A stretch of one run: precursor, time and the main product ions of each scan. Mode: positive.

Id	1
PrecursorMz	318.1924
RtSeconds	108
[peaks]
* 70.0364/2.1
* 72.0521/14.7
* 84.0538/2.9
* 86.0695/7.2
* 87.0282/4.7
* 96.0553/1.3
* 114.0676/22.1
* 116.0467/1.3
* 120.0573/6.1
* 127.0649/1.1
* 129.0798/2.7
* 130.0420/1.2
* 132.0802/1.7
* 136.0529/1.4
* 159.0930/100.0
* 160.0960/5.5
* 173.0735/3.7
* 173.1103/1.3
* 175.1009/1.2
* 187.0898/2.0
* 188.0531/1.5
* 231.1557/1.1
* 300.1588/1.1

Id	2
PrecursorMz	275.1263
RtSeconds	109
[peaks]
* 84.0167/1.1
* 84.0536/1.2
* 91.0284/1.7
* 98.0343/5.2
* 103.0296/1.7
* 110.0468/2.0
* 115.0303/3.5
* 117.0410/3.3
* 118.0418/39.7
* 119.0452/3.4
* 120.0571/3.8
* 130.0428/58.1
* 131.0464/8.5
* 132.0586/29.4
* 133.0616/1.5
* 142.0441/7.3
* 143.0515/10.5
* 144.0236/1.3
* 144.0595/31.5
* 145.0632/2.9
* 146.0393/100.0
* 147.0419/7.3
* 156.0600/2.1
* 157.0573/1.6
* 158.0643/19.7
* 159.0710/4.3
* 160.0566/2.1
* 170.0413/14.9
* 171.0449/1.1
* 184.0574/1.8
* 188.0530/37.4
* 189.0553/3.6
* 211.1078/1.7
* 229.1174/2.1

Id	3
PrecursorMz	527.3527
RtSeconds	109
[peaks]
* 70.0364/33.4
* 84.0534/28.9
* 86.0336/11.8
* 86.0698/17.4
* 110.0474/14.3
* 120.0577/54.9
* 127.0642/41.1
* 129.0800/49.3
* 136.0538/13.9
* 143.0612/16.7
* 143.0970/12.1
* 155.0614/54.4
* 169.1145/100.0
* 171.0576/30.3
* 171.0937/18.1
* 173.0732/12.3
* 187.0907/41.3
* 189.0699/20.8
* 197.1116/83.1
* 198.1135/12.5
* 203.1231/14.4
* 209.1127/12.2
* 226.1046/18.9
* 226.1407/30.9
* 244.1153/24.4
* 268.1535/39.6
* 290.1765/20.3
* 307.2025/42.5
* 308.1906/13.7
* 325.2128/37.4
* 329.1405/23.2
* 357.1686/11.5
* 396.2534/24.1
* 399.2541/42.7
* 509.3418/17.5
* 527.3533/79.7

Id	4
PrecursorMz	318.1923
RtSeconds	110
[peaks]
* 70.0364/2.4
* 72.0520/14.2
* 84.0536/1.7
* 86.0697/5.8
* 87.0287/4.6
* 96.0547/1.4
* 110.0470/1.4
* 114.0673/19.4
* 115.0692/1.2
* 120.0574/4.7
* 129.0795/2.4
* 130.0421/1.3
* 132.0798/2.0
* 141.0810/1.3
* 159.0930/100.0
* 160.0964/4.4
* 173.0736/3.5
* 173.1093/2.0
* 187.0908/1.8
* 188.0532/1.2
* 231.1559/1.2

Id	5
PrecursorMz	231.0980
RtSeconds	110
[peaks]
* 70.0364/4.9
* 84.0163/2.6
* 84.0541/1.9
* 115.0307/2.3
* 117.0363/1.7
* 118.0414/7.3
* 125.0482/35.3
* 126.0516/3.0
* 129.0482/2.0
* 130.0425/24.2
* 131.0466/1.9
* 141.0474/2.2
* 142.0440/1.9
* 143.0518/56.4
* 144.0584/12.2
* 146.0392/9.1
* 153.0819/9.0
* 154.0445/13.3
* 155.0517/2.7
* 156.0606/12.3
* 157.0683/11.4
* 158.0059/4.0
* 158.0764/100.0
* 159.0799/8.3
* 167.0531/6.6
* 168.0618/35.3
* 169.0671/5.6
* 170.0408/1.6
* 170.0763/3.4
* 172.0564/2.5
* 181.0789/14.7
* 182.0818/2.2
* 188.0535/2.7
* 196.0580/1.4
* 212.0223/6.7
* 214.0710/1.9

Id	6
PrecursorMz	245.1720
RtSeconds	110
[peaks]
* 69.0407/6.6
* 70.0367/5.8
* 84.0179/7.3
* 84.0530/2.9
* 86.0696/100.0
* 87.0736/4.2
* 91.0273/1.1
* 103.0287/4.3
* 105.0463/1.3
* 110.0465/2.6
* 120.0572/14.3
* 121.0615/1.3
* 125.0473/2.3
* 130.0432/6.5
* 130.9770/1.0
* 131.0451/1.2
* 132.0799/2.9
* 144.0628/1.4
* 153.0819/2.3
* 154.0540/4.0
* 156.0588/1.0
* 181.0787/11.9
* 197.1109/1.5

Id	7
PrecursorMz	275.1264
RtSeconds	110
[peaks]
* 70.0360/1.4
* 84.0530/1.5
* 91.0278/1.6
* 98.0341/5.2
* 103.0292/1.8
* 110.0468/1.3
* 115.0306/4.0
* 117.0355/3.9
* 118.0416/40.0
* 119.0457/3.7
* 120.0575/3.6
* 129.0800/1.2
* 130.0426/50.1
* 131.0463/6.9
* 132.0584/26.6
* 133.0619/1.9
* 142.0439/7.4
* 143.0517/10.3
* 144.0235/1.4
* 144.0594/29.2
* 145.0628/3.0
* 146.0391/100.0
* 147.0424/7.1
* 156.0597/1.5
* 157.0564/1.4
* 158.0642/18.3
* 159.0698/3.3
* 160.0557/1.6
* 170.0412/13.0
* 171.0431/1.3
* 188.0528/34.8
* 189.0560/3.1
* 211.1071/1.8
* 229.1193/1.9

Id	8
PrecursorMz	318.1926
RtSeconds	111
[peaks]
* 70.0358/2.9
* 72.0521/18.2
* 84.0535/1.9
* 86.0696/6.3
* 87.0287/4.5
* 96.0550/1.6
* 110.0473/1.5
* 114.0674/19.6
* 115.0688/1.3
* 116.0468/1.0
* 120.0574/4.2
* 129.0803/2.4
* 130.0437/1.5
* 132.0794/2.3
* 141.0813/1.2
* 142.0656/1.4
* 159.0930/100.0
* 160.0963/5.2
* 173.0731/2.9
* 173.1086/1.2
* 187.0893/2.2
* 231.1552/1.2

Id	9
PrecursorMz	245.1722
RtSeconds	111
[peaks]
* 69.0404/7.0
* 70.0362/3.3
* 84.0170/8.8
* 84.0533/2.7
* 86.0696/100.0
* 87.0725/3.7
* 91.0267/2.3
* 98.0356/2.8
* 98.9485/1.2
* 103.0297/5.5
* 110.0488/1.2
* 112.0505/1.2
* 120.0576/13.6
* 121.0604/1.3
* 125.0484/4.9
* 129.0815/1.6
* 130.0422/8.9
* 130.9779/1.6
* 131.0268/1.3
* 132.0790/1.5
* 136.0541/1.3
* 144.0579/1.1
* 146.0374/1.1
* 148.9907/1.2
* 154.0527/2.6
* 160.0560/1.2
* 169.1139/1.7
* 172.0935/1.2
* 181.0786/11.9
* 197.1126/1.7
* 228.0860/1.4

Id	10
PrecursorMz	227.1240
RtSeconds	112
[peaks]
* 68.0201/10.6
* 70.0361/13.9
* 72.0159/9.7
* 80.0223/4.6
* 84.0171/10.4
* 84.0537/5.9
* 86.0331/62.9
* 86.0694/13.5
* 98.0344/4.2
* 108.0196/4.0
* 114.0308/24.4
* 114.0674/28.0
* 124.0888/3.4
* 125.0480/100.0
* 126.0310/5.0
* 130.0425/8.5
* 136.0903/33.1
* 141.0439/3.9
* 143.0555/11.5
* 153.0463/4.4
* 153.0817/25.2
* 153.1182/12.1
* 154.1025/4.2
* 158.0077/13.6
* 158.0753/13.7
* 168.0603/5.6
* 169.0425/3.4
* 170.0493/31.8
* 181.0789/38.9
* 181.1157/4.8
* 182.0981/4.7
* 199.1270/26.3
* 210.0967/3.9
* 212.0217/16.6
* 225.1079/3.4
* 227.1239/70.1

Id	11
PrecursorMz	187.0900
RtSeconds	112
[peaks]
* 72.0520/6.1
* 84.0535/14.8
* 86.0717/10.1
* 89.0118/6.7
* 91.0271/21.5
* 98.9494/6.0
* 114.0684/5.9
* 115.0307/45.3
* 116.0321/8.2
* 117.0350/28.7
* 118.0418/100.0
* 122.0382/5.7
* 129.0773/5.9
* 130.0419/8.4
* 130.9801/8.2
* 139.0652/8.7
* 140.0262/9.8
* 142.0435/46.4
* 143.0515/62.6
* 144.0566/14.8
* 146.0384/27.3
* 155.0520/4.8
* 170.0415/17.5

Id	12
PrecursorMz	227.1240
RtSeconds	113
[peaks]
* 68.0201/13.5
* 70.0361/10.3
* 72.0156/13.2
* 80.0218/8.4
* 84.0172/14.2
* 84.0533/5.1
* 86.0332/80.8
* 86.0697/16.5
* 108.0203/4.6
* 114.0311/36.3
* 114.0673/38.0
* 124.0886/4.6
* 125.0485/94.7
* 126.0308/4.3
* 130.0435/6.4
* 136.0900/47.4
* 137.0910/5.0
* 143.0578/16.6
* 153.0454/5.8
* 153.0824/25.0
* 153.1190/17.8
* 154.1026/8.1
* 158.0070/15.0
* 158.0733/9.0
* 166.1026/3.5
* 168.0616/4.2
* 169.0440/4.3
* 170.0498/43.9
* 181.0789/46.5
* 181.1144/7.7
* 182.0990/8.1
* 183.1316/4.5
* 199.1267/28.7
* 210.0952/4.3
* 212.0220/19.0
* 227.1238/100.0

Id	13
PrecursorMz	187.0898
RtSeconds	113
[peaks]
* 72.0155/5.2
* 84.0536/14.9
* 85.0119/6.8
* 86.0321/5.7
* 86.0692/16.2
* 91.0275/23.6
* 98.9489/14.9
* 112.0038/8.0
* 114.0685/7.7
* 115.0304/54.3
* 116.0350/9.2
* 117.0336/31.7
* 118.0417/100.0
* 119.0419/9.8
* 120.9835/8.7
* 130.0455/13.6
* 139.0648/6.1
* 140.0239/10.0
* 141.0294/6.6
* 142.0438/37.2
* 143.0510/65.4
* 144.0246/8.8
* 144.0552/26.6
* 146.0391/29.3
* 148.9880/6.7
* 170.0415/26.5

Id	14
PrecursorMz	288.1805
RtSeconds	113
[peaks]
* 70.0372/2.7
* 72.0522/41.1
* 73.0539/1.5
* 84.0531/5.3
* 86.0694/14.0
* 110.0474/3.4
* 111.0669/1.2
* 112.0623/1.2
* 120.0578/1.9
* 129.0798/100.0
* 130.0418/3.1
* 130.0645/1.4
* 130.0827/4.1
* 132.0791/5.5
* 143.0972/1.7
* 144.0623/1.0
* 156.0594/1.5
* 157.0779/2.9
* 158.0758/3.6
* 159.0726/1.4
* 168.0610/2.1
* 170.0414/1.9
* 188.0548/1.0
* 227.1246/1.7

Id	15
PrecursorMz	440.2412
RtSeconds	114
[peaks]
* 70.0359/62.6
* 84.0535/11.7
* 86.0332/15.4
* 86.0694/36.7
* 110.0465/18.2
* 115.0623/19.3
* 116.0468/20.4
* 120.0575/19.7
* 127.0642/70.8
* 129.0800/29.9
* 136.0540/40.7
* 143.0610/20.8
* 143.0968/20.0
* 155.0613/100.0
* 156.0618/12.6
* 167.0635/15.7
* 169.1146/98.0
* 171.0574/29.3
* 173.0729/18.5
* 183.1314/15.6
* 187.0903/77.1
* 188.0927/15.8
* 189.0707/11.9
* 197.1118/95.4
* 198.1113/13.2
* 211.1278/15.9
* 212.0875/28.4
* 213.1076/15.1
* 225.1088/13.5
* 226.1036/14.5
* 244.1155/74.9
* 245.1181/13.7
* 245.1728/13.3
* 254.1373/16.1
* 279.1216/36.0
* 440.2436/24.7

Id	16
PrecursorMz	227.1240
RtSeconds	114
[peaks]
* 68.0202/21.0
* 70.0364/12.1
* 72.0156/16.0
* 80.0213/6.0
* 84.0174/13.0
* 84.0545/5.4
* 86.0331/90.6
* 86.0690/21.9
* 114.0310/38.4
* 114.0673/41.8
* 124.0886/6.0
* 125.0482/100.0
* 126.0315/6.4
* 130.0426/7.7
* 136.0903/48.8
* 137.0905/4.5
* 143.0571/16.2
* 153.0453/7.3
* 153.0827/23.5
* 153.1184/19.5
* 154.0453/4.1
* 154.1029/8.1
* 158.0079/9.2
* 158.0748/10.8
* 168.0609/4.0
* 169.0420/4.9
* 170.0494/42.9
* 181.0786/40.4
* 181.1141/6.5
* 182.0983/4.3
* 183.1311/6.1
* 199.1273/30.5
* 210.0965/3.6
* 212.0222/13.6
* 225.1075/4.3
* 227.1239/79.9

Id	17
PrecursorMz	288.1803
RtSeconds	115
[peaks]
* 70.0366/2.5
* 72.0521/38.4
* 73.0559/2.5
* 84.0534/2.5
* 86.0697/12.9
* 98.9498/1.0
* 110.0471/3.3
* 112.0627/1.1
* 115.0632/1.0
* 116.0460/1.3
* 120.0576/2.7
* 127.0634/1.1
* 129.0798/100.0
* 130.0432/3.1
* 130.0824/4.2
* 132.0798/5.2
* 143.0979/1.2
* 144.0603/1.1
* 157.0768/3.1
* 158.0758/2.6
* 159.0740/1.0
* 168.0612/1.0
* 170.0407/2.2
* 183.0715/1.2
* 227.1240/1.2

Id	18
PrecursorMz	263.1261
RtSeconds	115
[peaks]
* 70.0358/9.5
* 84.0534/7.9
* 86.0697/4.4
* 91.0281/5.9
* 93.0434/2.8
* 98.0356/1.8
* 103.0290/18.9
* 105.0453/3.7
* 107.0244/8.2
* 110.0468/2.1
* 116.0471/18.2
* 118.0427/2.1
* 119.0262/1.4
* 120.0576/100.0
* 121.0605/8.0
* 125.0484/1.4
* 129.0477/2.1
* 129.0803/2.8
* 130.0426/3.3
* 130.9789/3.4
* 131.0488/1.3
* 136.0541/8.4
* 137.0532/1.4
* 144.0593/1.4
* 146.0755/47.2
* 147.0780/4.0
* 148.9923/2.7
* 154.0532/3.6
* 155.0598/2.6
* 167.0029/1.3
* 169.1143/2.0
* 170.0415/4.8
* 175.0658/1.5
* 192.0843/12.6
* 197.1103/1.4
* 209.1141/1.3

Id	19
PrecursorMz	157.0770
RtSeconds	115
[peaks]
* 71.9236/5.0
* 82.9539/5.1
* 90.9203/5.2
* 92.9950/10.4
* 96.9980/4.2
* 98.9492/18.3
* 112.0057/5.6
* 115.0306/21.4
* 116.0385/6.2
* 116.9636/8.5
* 117.0337/8.9
* 126.0208/3.7
* 128.0285/4.8
* 130.0430/16.0
* 132.9389/4.5
* 134.9782/6.9
* 141.0447/4.0
* 142.0436/19.1
* 143.0515/100.0
* 144.0604/4.8
* 154.0472/4.5

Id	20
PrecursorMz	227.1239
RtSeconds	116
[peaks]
* 68.0205/24.5
* 70.0365/11.7
* 72.0157/12.9
* 80.0218/6.0
* 84.0168/9.5
* 84.0528/3.9
* 86.0331/85.0
* 86.0696/18.2
* 94.0394/5.9
* 114.0309/44.7
* 114.0675/43.3
* 124.0890/8.8
* 125.0483/100.0
* 126.0319/5.0
* 130.0434/6.9
* 136.0901/43.8
* 137.0875/4.7
* 143.0559/15.3
* 153.0457/6.0
* 153.0817/27.0
* 153.1182/19.4
* 154.0458/4.7
* 154.1026/9.6
* 156.0602/4.0
* 158.0078/11.1
* 158.0754/17.9
* 163.1033/4.0
* 168.0612/8.4
* 170.0490/44.3
* 171.0529/4.1
* 181.0792/41.3
* 181.1167/7.4
* 182.1005/5.9
* 199.1277/31.7
* 212.0224/14.5
* 227.1238/88.4

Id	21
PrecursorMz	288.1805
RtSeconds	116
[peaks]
* 70.0360/2.9
* 72.0519/34.0
* 84.0531/2.9
* 86.0692/14.3
* 98.9492/1.2
* 110.0471/3.4
* 120.0577/2.2
* 129.0798/100.0
* 130.0426/2.3
* 130.0826/5.4
* 132.0798/6.2
* 142.1012/1.4
* 143.0968/1.2
* 157.0782/3.3
* 158.0766/2.8
* 159.0738/1.2
* 168.0616/1.6
* 170.0423/1.1
* 227.1246/2.0

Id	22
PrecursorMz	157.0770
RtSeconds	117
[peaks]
* 71.9224/3.7
* 72.9100/3.9
* 82.9526/2.9
* 83.9877/5.5
* 90.9216/3.3
* 92.9958/2.9
* 98.9488/8.8
* 112.0037/4.5
* 115.0305/19.2
* 116.0370/8.1
* 116.9602/3.5
* 117.0332/12.9
* 118.0399/3.1
* 121.0123/3.7
* 128.0376/7.3
* 129.0465/5.2
* 130.0426/19.2
* 131.0495/3.4
* 142.0451/10.7
* 143.0517/100.0
* 144.0569/3.9

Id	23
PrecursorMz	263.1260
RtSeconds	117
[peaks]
* 70.0365/7.7
* 84.0533/5.6
* 86.0694/4.7
* 91.0273/4.7
* 93.0442/1.8
* 103.0290/15.8
* 104.0343/1.2
* 105.0454/3.0
* 107.0247/7.0
* 110.0466/1.7
* 115.0641/1.1
* 116.0466/20.3
* 118.0429/2.4
* 119.0251/1.1
* 120.0574/100.0
* 121.0606/5.1
* 125.0468/2.0
* 128.0390/1.3
* 129.0473/2.4
* 129.0806/3.4
* 130.0438/3.1
* 130.9784/2.0
* 136.0540/4.6
* 142.0432/1.5
* 146.0753/40.2
* 147.0790/3.3
* 148.9925/2.0
* 154.0534/2.4
* 155.0596/1.4
* 169.1144/2.6
* 170.0418/5.3
* 175.0688/2.0
* 192.0849/10.3
* 193.0888/1.2
* 197.1114/1.3
* 209.1114/2.0

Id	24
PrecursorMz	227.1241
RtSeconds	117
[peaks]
* 68.0202/22.5
* 70.0362/14.7
* 72.0157/12.8
* 80.0218/7.8
* 84.0172/9.6
* 84.0534/5.9
* 86.0332/85.8
* 86.0694/20.3
* 94.0392/4.1
* 98.0337/4.1
* 114.0310/38.8
* 114.0673/45.8
* 124.0890/8.2
* 125.0479/100.0
* 126.0309/5.7
* 130.0424/7.5
* 136.0903/51.0
* 137.0872/9.7
* 143.0571/18.2
* 149.0870/5.5
* 153.0815/30.1
* 153.1185/20.8
* 154.1033/10.6
* 158.0078/10.6
* 158.0761/18.2
* 163.1031/6.1
* 168.0614/8.9
* 169.0411/5.1
* 170.0499/42.5
* 181.0791/52.9
* 181.1138/6.2
* 182.0997/6.2
* 199.1274/34.2
* 210.0970/5.7
* 212.0217/12.9
* 227.1241/99.1

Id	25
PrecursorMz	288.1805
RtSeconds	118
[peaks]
* 70.0365/2.1
* 72.0523/35.7
* 73.0559/1.2
* 84.0540/1.8
* 86.0695/13.1
* 110.0459/2.8
* 120.0567/2.4
* 129.0797/100.0
* 130.0428/1.5
* 130.0822/4.8
* 132.0798/4.2
* 156.0598/1.0
* 157.0758/2.7
* 158.0748/2.4
* 170.0426/1.1
* 227.1255/1.1

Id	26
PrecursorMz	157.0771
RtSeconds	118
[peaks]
* 72.9088/3.2
* 74.9820/5.2
* 91.0296/4.2
* 92.9940/9.0
* 98.9502/11.6
* 98.9928/3.7
* 102.9951/4.3
* 103.0287/4.9
* 112.0021/5.5
* 115.0298/20.3
* 116.0376/11.7
* 117.0340/16.8
* 127.0302/3.2
* 128.0271/6.0
* 129.0485/4.2
* 130.0439/11.3
* 131.0473/3.7
* 142.0444/21.4
* 143.0518/100.0
* 144.0559/8.4
* 148.9904/3.3
* 150.9471/6.1

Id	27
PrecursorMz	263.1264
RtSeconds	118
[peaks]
* 70.0362/11.6
* 84.0541/3.5
* 86.0693/3.3
* 91.0281/3.6
* 93.0436/2.1
* 98.0349/1.5
* 103.0291/15.2
* 104.0339/1.1
* 105.0442/3.3
* 107.0245/4.7
* 110.0469/2.8
* 116.0467/21.3
* 117.0341/1.4
* 118.0406/3.3
* 119.0260/1.1
* 119.0600/1.1
* 120.0575/100.0
* 121.0609/6.4
* 125.0492/1.1
* 129.0478/3.2
* 129.0815/2.3
* 130.0429/3.0
* 130.9796/3.1
* 131.0271/1.3
* 131.0487/1.4
* 135.0702/1.3
* 136.0538/3.1
* 146.0752/43.0
* 147.0791/3.5
* 148.9908/1.3
* 154.0538/1.8
* 169.1154/1.2
* 170.0432/2.7
* 175.0685/2.1
* 192.0845/12.3
* 193.0886/1.1

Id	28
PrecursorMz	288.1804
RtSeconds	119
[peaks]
* 70.0360/1.6
* 72.0523/43.0
* 73.0561/2.0
* 84.0174/1.2
* 84.0531/3.0
* 86.0695/14.7
* 110.0470/3.5
* 120.0574/2.5
* 129.0800/100.0
* 130.0432/2.2
* 130.0826/5.4
* 132.0796/4.5
* 136.0536/1.0
* 156.0585/1.2
* 157.0783/2.7
* 158.0759/3.0
* 159.0735/1.1
* 168.0619/1.0
* 170.0423/1.2
* 227.1231/1.8

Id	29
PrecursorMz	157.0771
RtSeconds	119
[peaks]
* 70.0364/4.7
* 83.9876/4.9
* 91.0275/3.1
* 92.9943/7.2
* 98.9506/8.0
* 102.0226/3.7
* 115.0304/22.3
* 116.0375/4.1
* 116.9612/5.7
* 117.0337/10.4
* 118.0401/3.0
* 128.0256/5.9
* 129.0465/3.9
* 130.0432/18.3
* 132.0222/2.7
* 132.9379/3.8
* 141.0474/3.4
* 142.0442/15.3
* 143.0515/100.0
* 144.0585/5.8
* 148.9926/4.9

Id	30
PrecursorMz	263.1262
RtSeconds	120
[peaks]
* 70.0366/13.4
* 84.0536/3.8
* 86.0689/2.6
* 91.0275/3.9
* 93.0440/2.5
* 98.0351/1.3
* 98.9504/1.3
* 103.0292/15.5
* 104.0326/1.4
* 105.0450/4.5
* 107.0247/3.3
* 110.0465/2.2
* 116.0473/18.3
* 118.0417/3.1
* 119.0250/1.1
* 120.0573/100.0
* 121.0603/5.7
* 129.0459/2.0
* 129.0788/2.5
* 130.0426/2.1
* 130.9795/2.2
* 131.0508/1.0
* 136.0538/3.3
* 146.0755/39.3
* 147.0793/3.4
* 148.9902/1.3
* 154.0516/1.3
* 164.0877/1.1
* 167.0032/1.3
* 170.0413/1.7
* 175.0675/2.9
* 192.0846/10.8
* 193.0880/1.2
* 197.1106/1.1
* 203.0654/1.1
* 209.1118/1.1

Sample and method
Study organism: Skin microbe isolates
MS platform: impact HD
Preparation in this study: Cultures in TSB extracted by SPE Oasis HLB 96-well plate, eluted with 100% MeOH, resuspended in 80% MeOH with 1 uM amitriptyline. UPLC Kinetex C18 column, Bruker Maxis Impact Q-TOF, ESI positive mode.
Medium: TSB
Material: culture extract of skin isolate
Setting: human skin isolate
Extract: SPE HLB, 100% MeOH elution
Dataset: Human Skin Microbiome Isolates
Keywords: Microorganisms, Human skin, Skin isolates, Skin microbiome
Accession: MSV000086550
